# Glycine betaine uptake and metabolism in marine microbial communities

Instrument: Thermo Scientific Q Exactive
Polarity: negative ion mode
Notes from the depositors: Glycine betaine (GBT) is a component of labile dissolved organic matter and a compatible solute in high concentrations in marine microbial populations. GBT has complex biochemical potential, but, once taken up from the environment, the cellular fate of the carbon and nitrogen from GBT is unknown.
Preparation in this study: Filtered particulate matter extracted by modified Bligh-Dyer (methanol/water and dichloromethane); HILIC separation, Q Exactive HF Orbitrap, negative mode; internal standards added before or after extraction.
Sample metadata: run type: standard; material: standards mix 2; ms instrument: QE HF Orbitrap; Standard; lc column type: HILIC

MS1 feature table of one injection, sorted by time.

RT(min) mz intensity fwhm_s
5.23 350.0719 2.0e5 25
5.23 267.0933 1.6e5 9
5.23 325.1844 1.6e5 19
5.25 99.0188 3.0e5 14
5.25 163.0616 2.4e5 5
5.25 186.0779 2.0e5 7
5.25 95.0239 1.9e5 10
5.25 124.0506 1.9e5 5
5.25 154.0865 1.4e5 33
5.25 125.0345 1.0e5 7
5.26 148.0619 1.1e5 5
5.28 60.8695 7.7e5 9
5.28 61.0174 6.4e5 15
5.28 100.0393 6.1e5 11
5.28 135.0433 3.3e5 24
5.28 304.0635 1.5e5 18
5.28 122.0349 1.4e5 6
5.28 96.9762 1.3e5 25
5.29 533.1864 6.2e5 21
5.29 329.0853 5.3e5 27
5.29 288.0717 4.9e5 27
5.29 302.0664 3.5e5 25
5.29 437.0873 1.3e5 16
5.29 115.0026 1.1e5 7
5.31 141.0004 1.2e5 8
5.32 88.0028 1.6e5 38
5.32 61.0104 1.6e5 8
5.34 114.9351 6.9e5 13
5.34 128.0342 3.0e5 41
5.34 346.0156 1.5e5 14
5.35 157.0115 9.5e4 5
5.38 60.8695 5.5e5 8
5.40 395.1323 2.2e5 25
5.40 71.0126 1.7e5 13
5.43 103.0300 1.7e5 25
5.43 96.9590 1.3e5 7
5.43 281.2485 1.1e5 8
5.45 227.2015 2.0e5 23
5.48 60.9731 1.4e5 14
5.54 114.0185 1.7e5 16
5.55 120.0556 8.5e5 5
5.55 91.0290 7.2e5 4
5.55 60.8695 7.0e5 13
5.55 121.0508 6.1e5 13
5.55 105.0446 4.3e5 18
5.55 131.0353 4.1e5 11
5.55 61.0269 3.0e5 23
5.55 123.0270 2.6e5 18
5.55 61.0367 1.6e5 12
5.57 87.0076 1.6e5 8
5.57 311.1687 1.6e5 10
5.58 135.9441 4.1e5 112
5.60 336.3275 1.7e5 9
5.61 114.9351 6.7e5 9
5.61 80.0106 1.5e5 7
5.63 92.0242 7.4e5 12
5.63 111.0552 3.4e5 12
5.63 100.7625 2.5e5 15
5.63 99.0189 2.3e5 12
5.63 149.0459 1.6e5 7
5.64 154.0865 1.7e5 12
5.66 560.8764 1.7e5 7
5.68 96.9762 1.5e5 14
5.69 123.0666 2.3e5 9
5.69 162.0777 1.5e5 10
5.69 164.0345 1.5e5 24
5.72 114.9351 7.3e5 11
5.72 279.0392 1.1e5 8
5.74 116.9333 3.9e5 99
5.74 100.7621 2.6e5 6
5.74 144.0557 1.8e5 10
5.74 72.0079 1.1e5 6
5.77 174.0025 6.8e5 18
5.77 103.0299 2.5e5 8
5.78 82.0398 8.3e5 5
5.78 91.0290 8.2e5 5
5.78 148.0506 4.6e5 3
5.78 68.0130 4.5e5 4
5.78 133.0510 4.0e5 9
5.78 81.0446 2.8e5 23
5.78 111.0553 2.7e5 7
5.78 95.0239 2.6e5 12
5.78 189.0774 2.1e5 15
5.78 175.0619 1.9e5 6
5.78 101.0985 1.2e5 9
5.80 145.0511 7.1e5 4
5.80 416.0772 6.4e5 14
5.80 159.0667 2.7e5 11
5.80 129.0911 1.8e5 82
5.80 211.9996 1.5e5 16
5.80 96.9589 1.0e5 8
5.81 60.9570 2.2e5 6
5.81 265.0443 2.1e5 7
5.83 101.0416 5.2e5 18
5.83 61.0271 3.1e5 20
5.83 215.0738 2.5e5 46
5.85 114.9351 7.7e5 37
5.85 60.9674 3.4e5 4
5.85 372.1051 1.8e5 17
5.86 137.9395 2.1e5 31
5.88 319.9882 2.2e5 17
5.88 164.0344 1.2e5 7
5.89 165.0186 2.0e5 18
5.89 114.0185 1.5e5 9
5.91 71.0126 3.6e5 12
5.91 134.8937 1.4e5 17
5.92 60.8695 7.0e5 10
5.92 101.0042 5.7e5 39
5.92 244.0656 4.0e5 22
5.92 61.0052 2.6e5 12
5.94 224.9164 2.7e5 15
5.95 100.9697 7.3e5 5
5.95 370.0646 5.4e5 21
5.95 61.0360 2.3e5 15
5.97 101.0417 6.1e5 6
5.98 79.9561 6.1e5 20
5.98 100.0029 2.1e5 75
5.98 100.9846 1.7e5 9
6.00 106.9796 4.4e5 21
6.00 100.7626 4.2e5 16
6.00 213.0727 2.0e5 47
6.01 272.9724 5.3e5 14
6.01 147.0667 3.4e5 9
6.01 560.8760 1.6e5 14
6.03 126.9946 2.6e5 22
6.03 487.1323 1.4e5 12
6.03 454.0443 1.3e5 7
6.05 418.1026 4.4e5 15
6.05 84.0079 2.5e5 85
6.05 227.2015 1.8e5 22
6.08 72.9919 5.6e5 234
6.08 122.9747 1.9e5 21
6.09 101.0421 6.2e5 24
6.09 87.0076 1.7e5 44
6.11 60.9782 2.4e5 20
6.11 80.0105 1.4e5 16
6.12 100.9694 5.7e5 10
6.14 101.0761 7.3e5 10
6.14 312.0774 2.3e5 32
6.14 214.0803 1.8e5 63
6.15 81.0446 7.4e5 5
6.15 95.0239 6.3e5 3
6.15 61.0175 5.2e5 5
6.15 99.0189 4.7e5 6
6.15 114.0184 3.2e5 17
6.15 88.0028 1.3e5 7
6.17 101.0046 5.2e5 19
6.20 60.9565 3.2e5 38
6.20 203.0558 1.4e5 9
6.21 60.8695 6.6e5 4
6.24 306.0580 4.4e5 19
6.26 101.2849 4.2e5 12
6.26 279.0390 2.1e5 24
6.26 129.0547 1.3e5 22
6.27 61.1145 7.6e5 12
6.27 60.8695 6.9e5 5
6.27 100.7626 3.7e5 5
6.27 205.1593 2.3e5 39
6.30 91.0290 7.7e5 4
6.30 132.0556 6.9e5 4
6.30 82.0399 6.8e5 4
6.30 86.0235 5.2e5 9
6.30 99.0190 2.2e5 7
6.30 186.0780 1.8e5 5
6.30 96.0555 1.6e5 9
6.30 92.0494 1.3e5 6
6.32 99.0076 4.3e5 52
6.32 104.0310 1.5e5 12
6.33 61.0087 1.7e5 13
6.35 137.9395 1.8e5 38
6.35 100.9845 1.6e5 32
6.36 60.9828 7.5e5 4
6.36 100.0393 7.4e5 35
6.36 61.0270 3.1e5 93
6.36 60.9566 3.0e5 44
6.36 154.0865 2.2e5 21
6.36 101.0983 1.7e5 14
6.38 101.0045 5.2e5 34
6.38 96.9761 1.1e5 7
6.41 65.0133 2.8e5 6
6.42 324.9866 8.6e5 13
6.42 311.1690 1.3e5 13
6.42 203.0555 1.2e5 7
6.46 299.6854 2.0e5 11
6.46 74.0234 1.3e5 7
6.47 140.9184 5.7e5 11
6.47 180.8415 5.1e5 11
6.47 374.0281 3.9e5 18
6.47 182.8242 2.5e5 7
6.49 303.6814 7.4e5 13
6.49 60.8695 6.5e5 11
6.49 114.9350 6.4e5 6
6.49 178.8434 5.7e5 12
6.49 142.9162 5.6e5 11
6.49 305.6796 3.8e5 12
6.49 128.0343 1.3e5 9
6.50 372.0302 4.1e5 14
6.52 61.0166 8.5e5 10
6.52 101.0762 3.0e5 8
6.52 102.0548 1.4e5 12
6.53 60.9792 2.3e5 5
6.56 114.9350 5.9e5 5
6.56 60.8695 5.4e5 11
6.56 256.9669 2.4e5 26
6.59 157.0120 3.9e5 21
6.59 112.9980 1.7e5 16
6.61 227.2014 1.5e5 24
6.61 104.0310 1.2e5 5
6.62 258.9648 2.6e5 14
6.62 657.0990 1.4e5 6
6.65 114.9350 6.1e5 6
6.65 227.8796 2.8e5 69
6.67 138.0187 1.6e5 25
6.69 114.0185 1.8e5 10
6.69 100.0029 1.6e5 44
6.69 103.0583 1.6e5 25
6.69 311.1690 1.3e5 12
6.70 350.0275 2.7e5 18
6.70 86.0316 2.1e5 17
6.70 194.9053 1.8e5 8
6.72 61.0037 4.4e5 5
6.72 61.0360 2.9e5 48
6.73 65.0133 8.1e5 7
6.73 68.0130 6.9e5 8
6.73 136.0505 5.7e5 7
6.73 134.0350 5.3e5 7
6.73 111.0552 5.2e5 7
6.73 120.0556 5.2e5 9
6.73 130.0400 4.9e5 5
6.73 133.0510 4.7e5 6
6.73 82.0286 4.4e5 8
6.73 163.0617 4.1e5 12
6.73 97.0395 4.0e5 5
6.73 123.0553 4.0e5 12
6.73 95.0239 3.8e5 8
6.73 118.0399 3.7e5 8
6.73 99.0189 3.7e5 5
6.73 81.0446 3.5e5 14
6.73 157.0512 2.7e5 8
6.73 128.0342 1.4e5 11
6.75 88.0028 1.4e5 17
6.76 61.0028 2.3e5 8
6.76 154.0865 1.3e5 6
6.76 102.7702 1.3e5 10
6.79 102.0548 1.8e5 15
6.79 102.9834 1.6e5 11
6.79 103.0933 1.4e5 10
6.81 112.9845 1.2e5 12
6.82 114.9350 5.3e5 9
6.82 215.0738 2.6e5 23
6.84 227.2014 1.6e5 8
6.87 101.0762 3.4e5 15
6.87 227.8755 2.6e5 27
6.87 239.1398 1.7e5 38
6.87 87.0076 1.4e5 51
6.91 91.0290 7.4e5 6
6.91 171.0668 3.9e5 6
6.91 121.0508 3.3e5 8
6.91 133.0509 3.0e5 6
6.91 163.0617 2.8e5 7
6.91 148.0506 2.8e5 9
6.91 186.0777 1.4e5 6
6.93 60.8695 6.5e5 7
6.93 60.9787 3.6e5 42
6.93 129.0182 1.4e5 18
6.95 92.0493 1.4e5 16
6.96 177.0398 1.4e5 10
6.98 101.0421 3.1e5 19
6.98 114.0185 1.5e5 11
7.01 128.0342 1.3e5 10
7.02 100.7625 2.0e5 21
7.07 122.0236 1.9e5 13
7.07 96.9589 1.7e5 10
7.07 311.1689 1.7e5 9
7.08 194.9053 2.5e5 28
7.12 114.9350 6.6e5 6
7.13 227.8780 2.2e5 8
7.13 112.9980 2.0e5 39
7.16 100.0029 1.8e5 68
7.18 560.8763 1.5e5 7
7.21 82.0398 5.4e5 5
7.21 91.0290 5.3e5 6
7.21 145.0510 4.6e5 6
7.21 92.0242 4.3e5 5
7.21 123.0553 2.8e5 16
7.21 172.9573 2.0e5 27
7.21 150.0665 1.9e5 13
7.21 154.0864 1.3e5 24
7.21 122.0348 1.3e5 8
7.21 88.0028 1.2e5 11
7.21 99.0189 1.2e5 13
7.21 111.0189 1.1e5 7
7.24 61.0173 5.9e5 13
7.24 289.0932 3.8e5 20
7.24 214.0801 2.0e5 17
7.25 60.9566 3.3e5 29
7.25 105.0446 2.4e5 12
7.25 96.9589 1.7e5 7
7.25 138.0186 1.7e5 14
7.25 102.0549 1.5e5 115
7.25 227.2015 1.3e5 10
7.27 392.0294 2.4e5 18
7.28 76.9688 5.0e5 482
7.28 227.8764 2.1e5 10
7.28 355.0997 1.9e5 22
7.28 377.0816 1.2e5 12
7.30 142.0500 4.3e5 24
7.30 128.0342 1.2e5 15
7.33 237.1243 5.3e5 220
7.34 585.2153 4.9e5 16
7.34 202.0717 3.1e5 22
7.34 111.0553 1.1e5 6
7.36 60.8695 6.4e5 9
7.36 114.9351 4.8e5 12
7.36 213.0729 1.6e5 6
7.36 71.0126 1.5e5 8
7.40 110.0348 7.2e5 10
7.40 88.0028 1.7e5 64
7.40 74.9926 1.7e5 20
7.44 68.0130 1.7e5 23
7.44 188.0923 9.9e4 7
7.44 325.1845 9.4e4 12
7.45 60.8695 5.3e5 10
7.45 171.0667 2.6e5 5
7.45 134.0350 2.2e5 12
7.45 159.0666 1.8e5 10
7.45 133.0509 1.3e5 9
7.45 124.0506 9.4e4 10
7.47 109.0396 8.2e5 6
7.47 123.0554 2.7e5 9
7.47 121.0508 2.5e5 7
7.47 239.9794 2.0e5 16
7.47 114.0185 1.8e5 22
7.47 186.0779 1.4e5 10
7.47 74.0235 1.1e5 6
7.47 208.0610 1.0e5 17
7.50 448.1132 8.4e5 9
7.50 60.9570 2.2e5 7
7.50 141.0548 1.5e5 17
7.53 136.9904 1.5e5 14
7.53 227.2012 1.0e5 7
7.54 176.9832 3.2e5 13
7.56 61.0358 2.6e5 39
7.56 228.0697 7.8e4 7
7.57 332.9935 4.6e5 11
7.57 157.0053 2.6e5 15
7.57 112.9845 1.5e5 59
7.57 100.9699 1.3e5 9
7.59 156.0044 7.7e5 17
7.59 156.0008 2.3e5 16
7.60 114.9351 5.0e5 7
7.62 339.9043 5.3e5 40
7.62 227.8779 1.5e5 11
7.62 129.0547 8.4e4 9
7.63 60.9734 1.3e5 12
7.66 227.8734 2.1e5 25
7.66 137.9396 9.1e4 9
7.68 60.8695 3.7e5 5
7.68 213.0730 1.7e5 16
7.69 132.0557 6.2e5 4
7.69 61.0361 2.4e5 14
7.69 96.9762 1.8e5 42
7.69 80.0105 1.3e5 62
7.72 80.9156 1.3e5 15
7.74 134.8937 3.2e5 14
7.75 145.0509 6.0e5 4
7.75 91.0290 5.7e5 9
7.75 60.8695 5.0e5 5
7.75 121.0509 3.3e5 6
7.75 148.0507 2.7e5 18
7.75 159.0667 2.0e5 5
7.75 61.9982 1.7e5 7
7.75 186.0780 1.5e5 9
7.77 60.9568 2.8e5 28
7.77 159.0167 1.6e5 8
7.79 114.9351 4.8e5 13
7.79 82.0286 3.6e5 11
7.79 227.8763 2.0e5 7
7.79 193.0501 1.2e5 32
7.80 96.9687 1.6e5 5
7.80 138.0663 1.5e5 7
7.80 138.0188 1.4e5 12
7.80 87.0076 1.4e5 6
7.80 101.0421 8.8e4 7
7.82 82.0398 5.2e5 5
7.82 92.0242 4.4e5 4
7.82 136.0506 2.6e5 15
7.82 163.0616 2.5e5 13
7.82 123.9010 2.2e5 31
7.82 157.0510 2.2e5 10
7.82 107.0239 2.1e5 8
7.82 114.0185 1.8e5 28
7.82 72.0079 1.4e5 21
7.82 535.1549 1.2e5 10
7.82 136.8907 1.2e5 10
7.83 176.9897 1.5e5 11
7.83 346.8724 9.3e4 7
7.85 61.0271 3.2e5 25
7.86 100.9698 1.2e5 11
7.88 214.0807 2.1e5 9
